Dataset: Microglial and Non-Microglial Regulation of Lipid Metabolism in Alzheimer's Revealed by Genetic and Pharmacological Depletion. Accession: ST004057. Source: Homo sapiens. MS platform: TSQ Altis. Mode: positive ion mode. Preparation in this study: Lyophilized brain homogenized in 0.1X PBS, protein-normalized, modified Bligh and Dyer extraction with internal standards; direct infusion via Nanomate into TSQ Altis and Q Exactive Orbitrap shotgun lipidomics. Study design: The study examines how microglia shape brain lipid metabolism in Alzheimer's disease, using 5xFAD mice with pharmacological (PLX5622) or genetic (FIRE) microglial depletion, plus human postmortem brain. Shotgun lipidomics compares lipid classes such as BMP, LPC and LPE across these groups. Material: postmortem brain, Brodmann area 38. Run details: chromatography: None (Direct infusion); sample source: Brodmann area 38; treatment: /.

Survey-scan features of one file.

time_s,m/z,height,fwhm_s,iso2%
53,577.2,2.4e5,6,-
53,502.3,2.1e5,4,-
53,437.2,2.0e5,9,-
53,359.1,1.9e5,10,-
53,345.2,1.9e5,6,-
53,222.1,1.8e5,6,-
53,575.1,1.8e5,5,-
53,391.2,1.8e5,9,-
53,395.2,1.7e5,3,-
53,415.3,1.6e5,4,-
53,421.2,1.6e5,7,-
53,449.3,1.5e5,3,-
53,520.3,1.5e5,7,-
53,226.0,1.4e5,10,-
53,376.2,1.4e5,8,-
53,448.2,1.4e5,3,-
53,526.2,1.4e5,5,-
53,419.2,1.3e5,7,-
54,337.0,4.1e6,6,4
54,335.1,6.7e5,6,-
54,313.1,6.6e5,10,-
54,333.1,2.7e5,6,-
54,546.3,2.4e5,9,-
54,565.3,2.2e5,10,-
54,323.1,2.2e5,6,-
54,315.1,2.1e5,6,-
54,369.2,1.9e5,7,-
54,332.2,1.5e5,6,-
54,562.8,1.4e5,6,-
55,329.1,3.9e5,6,-
55,537.3,3.5e5,9,-
55,581.0,3.1e5,13,-
55,325.1,2.7e5,6,-
55,331.1,2.4e5,6,-
55,596.0,2.2e5,4,-
55,496.3,1.4e5,5,-
55,264.1,3.6e6,6,-
55,285.1,1.9e6,10,-
55,321.1,1.4e6,13,-
55,304.2,5.8e5,6,-
